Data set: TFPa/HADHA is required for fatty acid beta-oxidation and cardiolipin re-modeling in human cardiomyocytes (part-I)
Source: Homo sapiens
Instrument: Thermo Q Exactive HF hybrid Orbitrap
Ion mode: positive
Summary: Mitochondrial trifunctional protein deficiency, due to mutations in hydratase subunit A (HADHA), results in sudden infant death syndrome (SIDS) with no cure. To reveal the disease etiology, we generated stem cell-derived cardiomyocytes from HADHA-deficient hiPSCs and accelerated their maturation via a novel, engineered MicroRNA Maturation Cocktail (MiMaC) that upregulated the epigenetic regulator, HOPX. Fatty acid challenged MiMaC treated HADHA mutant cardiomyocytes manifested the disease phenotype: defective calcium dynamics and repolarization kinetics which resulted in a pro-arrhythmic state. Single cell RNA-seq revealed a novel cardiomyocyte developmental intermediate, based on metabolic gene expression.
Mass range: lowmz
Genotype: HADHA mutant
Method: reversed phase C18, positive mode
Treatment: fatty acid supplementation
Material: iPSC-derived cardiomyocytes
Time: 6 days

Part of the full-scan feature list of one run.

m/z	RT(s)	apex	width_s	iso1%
196.159	9	1.6e5	7	-
141.000	14	2.3e6	33	-
196.159	14	1.6e5	18	-
129.102	15	4.9e5	18	-
365.105	23	1.5e6	1	-
269.088	23	6.4e5	2	-
371.240	23	1.8e5	3	-
258.110	23	1.2e6	2	-
159.027	23	8.0e5	4	-
216.923	23	4.6e5	3	-
273.207	23	4.1e5	2	34
272.199	23	2.8e5	1	-
123.055	23	8.2e5	1	-
185.115	23	6.7e5	3	-
182.081	23	4.7e5	2	-
184.094	23	4.0e5	2	-
158.964	23	3.4e5	2	-
140.068	23	2.7e5	3	-
169.058	23	2.5e5	2	-
262.165	23	2.2e5	2	-
352.897	23	2.1e5	2	-
488.872	23	2.0e5	1	-
181.026	23	1.8e5	2	-
226.951	24	1.7e6	2	-
265.112	24	1.2e6	2	-
229.155	24	1.1e6	2	10
214.140	24	1.0e6	2	-
147.076	24	6.2e5	3	-
365.301	24	5.9e5	2	19
134.117	24	5.5e5	2	-
242.925	24	4.9e5	2	-
185.165	24	4.8e5	3	-
430.913	24	4.5e5	2	-
362.926	24	4.3e5	2	-
176.066	24	4.0e5	2	-
130.050	24	3.8e5	3	-
199.180	24	3.5e5	3	-
177.134	24	2.8e5	2	-
294.939	24	2.7e5	2	-
498.901	24	2.5e5	2	-
566.888	24	2.5e5	2	-
156.042	24	2.2e5	4	-
378.900	24	2.1e5	2	-
241.155	24	1.7e5	2	-
189.134	24	1.7e5	3	-
446.887	24	1.7e5	2	-
634.875	24	1.7e5	2	-
166.086	24	1.9e6	3	5
167.093	24	1.7e6	2	6
173.078	24	1.7e6	2	7
317.115	24	1.6e6	3	19
260.208	24	1.0e6	3	-
239.116	24	8.6e5	3	12
244.154	24	8.4e5	2	-
189.052	24	6.6e5	2	-
174.149	24	6.3e5	2	14
175.002	24	6.1e5	3	-
217.105	24	5.5e5	2	-
205.097	24	4.2e5	3	-
150.058	24	4.0e5	2	-
232.154	24	3.4e5	2	-
188.071	24	3.2e5	3	-
252.045	24	2.8e5	4	-
208.154	24	2.1e5	2	-
275.142	24	2.0e5	3	-
138.091	24	1.7e5	18	-
195.123	25	1.8e6	2	8
151.096	25	1.5e6	2	-
253.191	25	1.4e6	3	14
223.141	25	6.1e5	4	-
175.119	25	5.4e5	3	-
168.123	25	4.2e5	2	-
134.060	25	3.8e5	2	-
121.040	25	3.1e5	2	-
156.138	25	1.7e5	4	-
200.145	25	1.7e6	3	8
190.144	25	5.0e5	2	-
199.149	25	4.1e5	3	-
200.074	26	6.3e5	2	-
151.035	26	3.3e5	4	-
201.160	26	1.6e6	3	10
203.139	26	1.6e6	2	11
281.222	26	9.2e5	2	-
157.083	26	5.7e5	2	-
144.175	26	4.9e5	2	-
184.133	26	4.8e5	3	-
267.206	26	4.1e5	3	-
265.191	26	3.9e5	2	-
170.117	26	3.8e5	2	-
219.112	26	3.1e5	2	-
246.217	26	2.6e5	2	-
225.110	26	2.5e5	2	-
227.175	26	2.1e5	2	-
142.123	26	1.7e5	2	-
158.117	26	1.6e5	2	-
172.133	27	2.1e6	2	6
217.154	27	1.2e6	2	-
180.102	27	7.0e5	2	-
335.106	27	6.9e5	2	-
279.206	27	6.4e5	2	16
